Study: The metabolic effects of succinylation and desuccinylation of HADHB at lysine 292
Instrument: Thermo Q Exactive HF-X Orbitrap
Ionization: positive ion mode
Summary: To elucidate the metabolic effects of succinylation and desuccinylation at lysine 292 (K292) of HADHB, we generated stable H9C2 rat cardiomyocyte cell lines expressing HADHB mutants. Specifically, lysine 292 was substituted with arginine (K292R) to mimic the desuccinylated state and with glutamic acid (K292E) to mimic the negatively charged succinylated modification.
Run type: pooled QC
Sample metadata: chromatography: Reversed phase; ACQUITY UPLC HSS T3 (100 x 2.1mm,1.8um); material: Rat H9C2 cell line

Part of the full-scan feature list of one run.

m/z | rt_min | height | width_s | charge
169.0856 | 3.83 | 1.8e6 | 12 | -
352.1330 | 3.83 | 1.2e6 | 5 | -
593.1568 | 3.83 | 9.0e5 | 19 | -
80.0500 | 3.84 | 7.8e6 | 16 | -
597.2639 | 3.84 | 1.9e6 | 6 | -
691.2846 | 3.84 | 1.2e6 | 5 | -
621.6898 | 3.84 | 1.2e6 | 6 | -
486.2365 | 3.84 | 8.4e5 | 5 | -
299.1871 | 3.84 | 7.6e5 | 9 | -
575.2874 | 3.86 | 4.0e6 | 6 | 1
404.3629 | 3.86 | 7.9e5 | 21 | -
290.1426 | 3.87 | 3.6e6 | 5 | -
339.0952 | 3.87 | 1.9e6 | 6 | -
259.2023 | 3.87 | 1.7e6 | 8 | -
836.4460 | 3.87 | 1.5e6 | 5 | -
221.1149 | 3.87 | 1.3e6 | 5 | -
835.7857 | 3.87 | 1.0e6 | 8 | 3
572.4902 | 3.87 | 8.4e5 | 3 | -
183.1015 | 3.88 | 1.9e6 | 11 | -
153.0911 | 3.89 | 3.1e6 | 13 | -
165.0910 | 3.89 | 2.0e6 | 8 | -
188.1279 | 3.89 | 1.7e6 | 11 | -
410.1367 | 3.89 | 1.4e6 | 11 | -
193.0838 | 3.89 | 1.1e6 | 10 | -
386.2737 | 3.89 | 9.5e5 | 5 | -
246.0210 | 3.91 | 8.1e5 | 9 | -
111.0805 | 3.92 | 6.5e6 | 10 | -
273.1673 | 3.92 | 3.3e6 | 8 | -
251.1859 | 3.92 | 2.7e6 | 7 | -
171.1015 | 3.92 | 2.6e6 | 10 | -
128.1073 | 3.92 | 2.2e6 | 7 | -
326.1052 | 3.94 | 1.9e6 | 8 | -
532.1425 | 3.94 | 1.6e6 | 4 | -
213.1482 | 3.94 | 7.8e5 | 12 | -
241.1045 | 3.94 | 7.8e5 | 4 | -
208.1695 | 3.94 | 7.6e5 | 5 | -
331.1088 | 3.96 | 5.4e6 | 5 | 1
174.0584 | 3.96 | 1.9e6 | 7 | -
128.0529 | 3.96 | 1.8e6 | 7 | -
77.2800 | 3.96 | 1.7e6 | 5 | -
646.8295 | 3.96 | 1.2e6 | 4 | 2
172.0423 | 3.96 | 1.2e6 | 5 | -
77.2829 | 3.96 | 9.9e5 | 8 | -
682.9601 | 3.96 | 9.6e5 | 4 | -
147.0307 | 3.96 | 9.3e5 | 98 | -
434.1952 | 3.97 | 1.8e6 | 9 | -
263.1208 | 3.97 | 1.4e6 | 7 | -
196.0170 | 3.97 | 1.4e6 | 86 | -
472.1742 | 3.97 | 1.3e6 | 5 | -
396.1483 | 3.97 | 1.1e6 | 6 | -
520.2290 | 3.97 | 7.3e5 | 5 | -
131.0855 | 3.98 | 2.5e6 | 5 | -
873.9426 | 3.98 | 1.5e6 | 7 | 2
669.3344 | 3.99 | 1.5e6 | 5 | 2
360.2019 | 3.99 | 9.8e5 | 4 | -
346.1869 | 3.99 | 8.0e5 | 4 | -
308.2788 | 3.99 | 7.1e5 | 43 | -
187.0838 | 4.01 | 9.1e5 | 4 | -
572.6593 | 4.01 | 7.8e5 | 9 | -
85.0652 | 4.01 | 7.7e5 | 29 | -
202.1435 | 4.01 | 7.4e5 | 9 | -
129.0545 | 4.01 | 7.1e5 | 20 | -
356.0670 | 4.02 | 8.6e6 | 11 | -
315.1085 | 4.02 | 8.0e6 | 5 | 1
621.4432 | 4.02 | 3.2e6 | 7 | -
357.0592 | 4.02 | 1.8e6 | 9 | -
229.1422 | 4.02 | 1.3e6 | 13 | -
217.1063 | 4.03 | 6.0e6 | 7 | -
239.0895 | 4.03 | 5.4e6 | 5 | -
135.0807 | 4.03 | 2.8e6 | 8 | -
251.1259 | 4.03 | 2.4e6 | 7 | -
234.1335 | 4.03 | 1.7e6 | 6 | -
271.1152 | 4.03 | 1.4e6 | 6 | -
690.5919 | 4.03 | 1.0e6 | 6 | -
114.0736 | 4.03 | 8.7e5 | 13 | -
135.0440 | 4.03 | 8.1e5 | 9 | -
299.1488 | 4.04 | 4.2e6 | 7 | -
211.1331 | 4.04 | 3.0e6 | 9 | -
321.1305 | 4.04 | 2.5e6 | 8 | -
246.1702 | 4.04 | 1.4e6 | 8 | -
149.0961 | 4.04 | 1.0e6 | 61 | -
510.1556 | 4.04 | 8.7e5 | 5 | -
209.1159 | 4.04 | 8.5e5 | 47 | -
165.0756 | 4.04 | 8.0e5 | 5 | -
207.0999 | 4.04 | 7.5e5 | 7 | -
133.1014 | 4.04 | 7.4e5 | 9 | -
338.3410 | 4.04 | 7.3e5 | 38 | -
630.3578 | 4.06 | 2.8e6 | 6 | 2
234.1489 | 4.06 | 1.7e6 | 4 | -
604.2199 | 4.06 | 1.1e6 | 4 | -
915.9747 | 4.06 | 9.0e5 | 4 | -
268.9977 | 4.06 | 8.7e5 | 33 | -
882.8883 | 4.07 | 6.8e6 | 5 | 2
732.5909 | 4.07 | 3.7e6 | 7 | -
317.1888 | 4.07 | 2.2e6 | 5 | -
732.3882 | 4.07 | 2.2e6 | 9 | -
733.1839 | 4.07 | 1.9e6 | 6 | -
293.1854 | 4.07 | 9.2e5 | 7 | -
141.9834 | 4.07 | 8.1e5 | 11 | -
732.7903 | 4.08 | 3.2e6 | 8 | -
187.0454 | 4.08 | 2.2e6 | 127 | -
201.0063 | 4.08 | 1.7e6 | 5 | -
508.2991 | 4.08 | 1.0e6 | 4 | -
80.9484 | 4.08 | 8.0e5 | 70 | -
690.4648 | 4.09 | 1.6e6 | 8 | -
468.1453 | 4.09 | 1.3e6 | 5 | -
209.9919 | 4.09 | 1.1e6 | 6 | -
324.9698 | 4.09 | 1.1e6 | 5 | -
620.9323 | 4.09 | 8.2e5 | 13 | -
690.7183 | 4.09 | 8.1e5 | 8 | -
302.9874 | 4.11 | 8.4e6 | 7 | 1
234.9988 | 4.11 | 4.7e6 | 6 | -
287.1132 | 4.11 | 3.5e6 | 5 | -
208.9919 | 4.11 | 1.5e6 | 6 | -
177.0118 | 4.11 | 1.4e6 | 6 | -
247.1109 | 4.11 | 1.2e6 | 10 | -
96.9223 | 4.11 | 8.0e5 | 61 | -
127.1232 | 4.11 | 7.9e5 | 63 | -
206.9915 | 4.11 | 7.2e5 | 23 | -
256.1340 | 4.12 | 1.3e6 | 7 | -
340.1577 | 4.12 | 1.2e6 | 4 | -
612.1811 | 4.12 | 8.7e5 | 41 | -
267.1574 | 4.12 | 8.5e5 | 6 | -
209.1534 | 4.12 | 7.9e5 | 13 | -
191.0550 | 4.13 | 2.8e6 | 5 | -
174.1855 | 4.13 | 1.6e6 | 8 | -
265.0699 | 4.13 | 1.3e6 | 4 | -
202.5607 | 4.13 | 1.1e6 | 4 | -
271.1520 | 4.13 | 1.1e6 | 11 | -
229.2276 | 4.13 | 8.2e5 | 4 | -
149.0451 | 4.14 | 6.4e6 | 6 | -
548.2953 | 4.14 | 4.5e6 | 7 | 2
167.0553 | 4.14 | 4.2e6 | 4 | -
192.0508 | 4.14 | 2.7e6 | 4 | -
242.0577 | 4.14 | 1.5e6 | 5 | -
197.1177 | 4.16 | 5.6e6 | 6 | -
659.8987 | 4.16 | 2.5e6 | 7 | -
731.0572 | 4.16 | 1.3e6 | 6 | 3
251.1029 | 4.16 | 9.0e5 | 4 | -
164.0665 | 4.16 | 8.2e5 | 38 | -
548.5436 | 4.17 | 7.0e6 | 7 | -
282.1524 | 4.17 | 3.2e6 | 4 | -
300.1624 | 4.17 | 2.4e6 | 4 | -
410.1415 | 4.17 | 2.0e6 | 4 | -
779.6063 | 4.17 | 7.6e5 | 4 | -
251.0469 | 4.17 | 7.2e5 | 25 | -
313.1615 | 4.18 | 3.1e6 | 7 | -
880.9499 | 4.18 | 2.7e6 | 7 | 2
549.0470 | 4.18 | 2.1e6 | 9 | -
178.1027 | 4.18 | 2.0e6 | 5 | -
329.1576 | 4.18 | 1.3e6 | 10 | -
239.1270 | 4.18 | 7.4e5 | 8 | -
488.1525 | 4.19 | 4.3e6 | 5 | -
264.0474 | 4.19 | 2.7e6 | 6 | -
248.0759 | 4.19 | 1.8e6 | 7 | -
172.0396 | 4.19 | 1.7e6 | 6 | -
266.0476 | 4.19 | 1.5e6 | 6 | -
173.0705 | 4.19 | 1.5e6 | 4 | -
179.1062 | 4.19 | 1.4e6 | 14 | -
146.0602 | 4.19 | 1.2e6 | 7 | -
255.1584 | 4.19 | 9.6e5 | 29 | -
274.1649 | 4.19 | 8.9e5 | 7 | -
279.1213 | 4.19 | 8.8e5 | 5 | -
209.1172 | 4.19 | 8.0e5 | 8 | -
110.0651 | 4.21 | 1.9e6 | 7 | -
166.0321 | 4.21 | 1.5e6 | 4 | -
714.4749 | 4.21 | 1.1e6 | 5 | -
153.0405 | 4.21 | 8.4e5 | 76 | -
659.7438 | 4.22 | 1.9e6 | 20 | -
352.2107 | 4.22 | 1.5e6 | 9 | -
128.0755 | 4.22 | 8.8e5 | 4 | -
239.1636 | 4.22 | 8.2e5 | 8 | -
180.1591 | 4.23 | 7.4e6 | 13 | -
89.0601 | 4.23 | 3.0e6 | 29 | -
562.7999 | 4.23 | 2.0e6 | 5 | -
562.5489 | 4.23 | 1.4e6 | 7 | 2
262.2368 | 4.23 | 1.4e6 | 7 | -
241.2029 | 4.23 | 1.2e6 | 9 | -
779.5140 | 4.23 | 1.1e6 | 7 | -
83.0861 | 4.23 | 7.7e5 | 20 | -
160.0429 | 4.23 | 7.4e5 | 4 | -
213.9825 | 4.23 | 7.4e5 | 44 | -
889.9010 | 4.24 | 2.6e6 | 5 | 2
192.1023 | 4.24 | 2.4e6 | 6 | -
881.6022 | 4.24 | 1.9e6 | 14 | -
544.1425 | 4.24 | 1.3e6 | 5 | -
234.2064 | 4.26 | 2.6e6 | 8 | -
186.1179 | 4.26 | 2.5e6 | 17 | -
363.2276 | 4.26 | 1.3e6 | 6 | -
177.1117 | 4.26 | 1.1e6 | 6 | -
218.9845 | 4.26 | 1.0e6 | 50 | -
201.0883 | 4.26 | 9.7e5 | 22 | -
83.0666 | 4.26 | 9.0e5 | 38 | -
222.1121 | 4.26 | 8.1e5 | 20 | -
544.2308 | 4.26 | 7.4e5 | 4 | -
278.9887 | 4.27 | 2.3e6 | 5 | -
216.1955 | 4.27 | 1.1e6 | 8 | -
103.0588 | 4.27 | 8.8e5 | 62 | -
115.0699 | 4.27 | 7.8e5 | 58 | -
238.0905 | 4.28 | 7.8e6 | 5 | -
304.1572 | 4.28 | 5.5e6 | 5 | -
659.8248 | 4.28 | 2.1e6 | 11 | -
714.6389 | 4.28 | 2.0e6 | 25 | -
165.1275 | 4.28 | 8.2e5 | 20 | -
186.0758 | 4.28 | 8.0e5 | 71 | -
714.7208 | 4.29 | 2.1e6 | 8 | -
119.0490 | 4.29 | 1.5e6 | 4 | -
433.2402 | 4.29 | 1.2e6 | 3 | -
223.1315 | 4.29 | 8.8e5 | 20 | -
400.2900 | 4.29 | 8.6e5 | 3 | -
172.9565 | 4.29 | 7.2e5 | 14 | -
881.4339 | 4.31 | 2.3e6 | 7 | -
659.6710 | 4.31 | 1.8e6 | 5 | -
714.5567 | 4.31 | 1.5e6 | 12 | -
714.8122 | 4.31 | 1.2e6 | 9 | -
225.0423 | 4.32 | 3.0e6 | 5 | -
881.3229 | 4.32 | 1.2e6 | 8 | -
557.9865 | 4.32 | 1.1e6 | 6 | 3
183.1380 | 4.32 | 1.1e6 | 29 | -
793.0216 | 4.33 | 1.4e6 | 5 | -
163.1121 | 4.33 | 1.1e6 | 16 | -
253.1417 | 4.33 | 8.1e5 | 19 | -
251.1260 | 4.33 | 7.8e5 | 7 | -
180.0808 | 4.33 | 7.2e5 | 4 | -
792.6216 | 4.34 | 2.3e6 | 6 | -
792.8223 | 4.34 | 1.9e6 | 6 | -
257.1359 | 4.34 | 1.3e6 | 9 | -
182.0314 | 4.34 | 7.9e5 | 26 | -
150.0912 | 4.36 | 2.3e6 | 5 | -
792.4178 | 4.36 | 1.8e6 | 7 | -
246.1702 | 4.36 | 8.0e5 | 5 | -
260.1638 | 4.37 | 2.1e6 | 10 | -
358.1415 | 4.37 | 1.8e6 | 10 | -
305.2219 | 4.37 | 1.6e6 | 8 | -
209.0379 | 4.37 | 1.5e6 | 5 | -
684.1975 | 4.37 | 8.4e5 | 8 | -
448.2109 | 4.38 | 2.2e6 | 10 | -
524.1726 | 4.38 | 1.7e6 | 4 | -
267.1202 | 4.38 | 9.2e5 | 10 | -
216.1597 | 4.39 | 3.3e6 | 4 | -
198.1483 | 4.39 | 2.7e6 | 5 | -
659.8990 | 4.39 | 1.6e6 | 7 | -
621.3172 | 4.39 | 1.5e6 | 11 | -
477.2637 | 4.39 | 1.3e6 | 4 | -
170.1540 | 4.39 | 1.2e6 | 7 | -
714.4749 | 4.39 | 1.1e6 | 8 | -
262.1644 | 4.39 | 1.1e6 | 11 | -
637.3646 | 4.39 | 1.0e6 | 5 | 2
238.1415 | 4.39 | 9.7e5 | 4 | -
337.1238 | 4.39 | 7.4e5 | 4 | -
218.1209 | 4.41 | 4.1e6 | 5 | -
177.1270 | 4.41 | 2.3e6 | 6 | -
124.0756 | 4.42 | 7.4e5 | 8 | -
340.1580 | 4.43 | 3.1e6 | 4 | -
129.1276 | 4.43 | 2.3e6 | 13 | -
111.5412 | 4.43 | 1.1e6 | 128 | -
188.1279 | 4.43 | 1.1e6 | 8 | -
113.0963 | 4.43 | 7.3e5 | 5 | -
589.2997 | 4.44 | 3.8e6 | 4 | 1
611.2797 | 4.44 | 1.8e6 | 4 | -
166.1060 | 4.44 | 1.4e6 | 4 | -
353.1875 | 4.44 | 1.2e6 | 4 | -
345.2209 | 4.44 | 8.9e5 | 3 | -
161.0595 | 4.44 | 8.3e5 | 3 | -
486.2359 | 4.44 | 7.9e5 | 3 | -
198.0045 | 4.46 | 4.8e6 | 5 | -
881.4914 | 4.46 | 1.7e6 | 3 | -
266.1414 | 4.46 | 8.7e5 | 3 | -
508.7052 | 4.46 | 7.7e5 | 3 | -
183.0783 | 4.47 | 7.3e6 | 5 | 1
329.1545 | 4.47 | 1.4e6 | 22 | -
197.1533 | 4.47 | 8.1e5 | 5 | -
714.7210 | 4.48 | 1.1e6 | 6 | -
612.1811 | 4.48 | 8.0e5 | 16 | -
521.2879 | 4.48 | 7.8e5 | 4 | -
309.2273 | 4.49 | 1.3e6 | 5 | -
621.4393 | 4.49 | 1.3e6 | 5 | -
704.5744 | 4.49 | 9.0e5 | 6 | -
213.1482 | 4.49 | 8.0e5 | 49 | -
163.0749 | 4.51 | 2.2e6 | 5 | -
210.0212 | 4.51 | 1.0e6 | 3 | -
202.1805 | 4.51 | 9.7e5 | 4 | -
526.2227 | 4.52 | 1.9e6 | 5 | -
120.9663 | 4.53 | 7.4e5 | 6 | -
835.1462 | 4.54 | 2.4e6 | 6 | -
793.5423 | 4.54 | 2.3e6 | 12 | -
187.0645 | 4.54 | 2.0e6 | 8 | -
239.1258 | 4.54 | 1.5e6 | 7 | -
131.0855 | 4.54 | 1.2e6 | 10 | -
130.1225 | 4.54 | 1.1e6 | 6 | -
732.5443 | 4.54 | 1.1e6 | 16 | -
316.2842 | 4.54 | 8.3e5 | 4 | -
157.0249 | 4.56 | 6.1e6 | 4 | -
144.1380 | 4.56 | 5.5e6 | 4 | -
99.0807 | 4.56 | 2.0e6 | 9 | -
149.0365 | 4.56 | 1.5e6 | 4 | -
556.1444 | 4.56 | 1.4e6 | 4 | -
307.1110 | 4.56 | 9.2e5 | 5 | -
177.5384 | 4.56 | 8.6e5 | 5 | -
166.0305 | 4.56 | 7.7e5 | 3 | -
173.1329 | 4.57 | 4.2e6 | 7 | 1
190.1593 | 4.57 | 3.5e6 | 9 | 1
165.0113 | 4.57 | 1.7e6 | 5 | -
253.1795 | 4.57 | 7.5e5 | 7 | -
171.1495 | 4.58 | 6.0e6 | 7 | -
291.2357 | 4.58 | 2.1e6 | 6 | -
221.1151 | 4.58 | 1.2e6 | 10 | -
519.1416 | 4.58 | 9.2e5 | 6 | -
211.1694 | 4.58 | 8.7e5 | 4 | -
161.0959 | 4.58 | 8.5e5 | 8 | -
251.0000 | 4.58 | 8.3e5 | 67 | -
225.0424 | 4.59 | 1.8e6 | 4 | -
296.1615 | 4.59 | 1.3e6 | 3 | -
215.1264 | 4.59 | 1.1e6 | 70 | -
271.1105 | 4.59 | 9.0e5 | 4 | -
117.0703 | 4.59 | 8.8e5 | 7 | -
243.1567 | 4.61 | 1.4e6 | 4 | -
267.1226 | 4.61 | 1.2e6 | 4 | -
472.1567 | 4.62 | 1.1e6 | 4 | -
347.1639 | 4.62 | 8.7e5 | 4 | -
556.2292 | 4.63 | 2.2e6 | 4 | -
283.0301 | 4.63 | 8.1e5 | 3 | -
228.1588 | 4.63 | 7.6e5 | 3 | -
251.1641 | 4.64 | 1.6e6 | 13 | -
172.1696 | 4.64 | 1.2e6 | 13 | -
318.1736 | 4.66 | 2.8e6 | 5 | -
173.0854 | 4.66 | 2.2e6 | 5 | -
209.1174 | 4.66 | 1.3e6 | 8 | -
318.3000 | 4.66 | 1.2e6 | 10 | -
414.3058 | 4.66 | 1.1e6 | 3 | -
295.1514 | 4.66 | 9.3e5 | 7 | -
722.8834 | 4.67 | 2.5e6 | 7 | 2
253.1428 | 4.67 | 8.3e5 | 38 | -
881.7724 | 4.68 | 1.0e6 | 8 | -
621.4416 | 4.69 | 1.3e6 | 7 | -
367.2369 | 4.69 | 1.2e6 | 9 | -
114.0376 | 4.71 | 4.0e6 | 6 | -
357.0869 | 4.71 | 3.9e6 | 6 | -
352.1333 | 4.71 | 1.8e6 | 8 | -
659.8256 | 4.71 | 1.0e6 | 6 | -
659.6713 | 4.72 | 1.4e6 | 8 | -
714.7210 | 4.72 | 1.2e6 | 13 | -
83.0665 | 4.72 | 1.1e6 | 15 | -
232.1004 | 4.73 | 1.7e6 | 4 | -
307.1111 | 4.73 | 1.1e6 | 7 | -
621.5723 | 4.73 | 7.2e5 | 7 | -
159.1167 | 4.74 | 7.8e5 | 3 | -
177.1269 | 4.76 | 1.9e6 | 7 | -
281.1374 | 4.76 | 1.5e6 | 8 | -
186.1492 | 4.76 | 9.7e5 | 5 | -
462.2268 | 4.76 | 9.1e5 | 10 | -
234.9567 | 4.76 | 7.2e5 | 23 | -
169.0856 | 4.77 | 1.5e6 | 5 | -
147.0808 | 4.77 | 9.8e5 | 4 | -
356.1897 | 4.77 | 7.9e5 | 5 | -
80.0500 | 4.78 | 8.7e6 | 65 | -
242.1747 | 4.78 | 1.5e6 | 5 | -
397.1797 | 4.78 | 7.1e5 | 4 | -
286.0919 | 4.79 | 2.5e6 | 2 | -
612.1811 | 4.79 | 8.7e5 | 43 | -
853.6936 | 4.81 | 1.5e6 | 9 | -
193.1227 | 4.81 | 1.4e6 | 10 | -
312.1230 | 4.81 | 9.1e5 | 3 | -
291.2419 | 4.81 | 9.0e5 | 4 | -
212.1645 | 4.82 | 8.8e6 | 4 | 1
184.1693 | 4.82 | 2.0e6 | 4 | -
252.1566 | 4.82 | 1.9e6 | 4 | -
882.3771 | 4.82 | 1.4e6 | 7 | -
853.4386 | 4.82 | 1.3e6 | 8 | -
164.0666 | 4.82 | 8.5e5 | 58 | -
342.1362 | 4.82 | 8.3e5 | 8 | -
157.1221 | 4.83 | 1.7e6 | 7 | -
287.0481 | 4.83 | 1.0e6 | 4 | -
149.1326 | 4.83 | 7.4e5 | 8 | -
223.1321 | 4.83 | 7.2e5 | 7 | -
261.1272 | 4.84 | 2.7e6 | 7 | -
95.0497 | 4.84 | 1.8e6 | 7 | -
616.2336 | 4.84 | 9.3e5 | 4 | -
714.6390 | 4.84 | 8.9e5 | 5 | -
175.0963 | 4.84 | 7.5e5 | 7 | -
111.0440 | 4.86 | 9.3e5 | 36 | -
348.0696 | 4.87 | 7.3e5 | 45 | -
113.0962 | 4.88 | 1.0e6 | 7 | -
200.1645 | 4.89 | 2.3e6 | 8 | -
197.1533 | 4.89 | 1.2e6 | 19 | -
364.1204 | 4.89 | 1.1e6 | 5 | -
244.1902 | 4.89 | 8.5e5 | 17 | -
123.0493 | 4.89 | 8.2e5 | 10 | -
249.1470 | 4.91 | 1.8e6 | 6 | -
227.1646 | 4.91 | 1.1e6 | 4 | -
269.1354 | 4.91 | 8.0e5 | 4 | -
222.1121 | 4.91 | 7.1e5 | 12 | -
232.1367 | 4.92 | 4.8e6 | 6 | 1
257.2221 | 4.92 | 3.6e6 | 5 | -
240.1959 | 4.92 | 1.4e6 | 2 | -
171.1377 | 4.92 | 1.2e6 | 16 | -
621.4477 | 4.92 | 1.0e6 | 8 | -
516.1830 | 4.92 | 9.4e5 | 5 | -
170.1540 | 4.92 | 9.1e5 | 5 | -
177.0908 | 4.92 | 8.0e5 | 4 | -
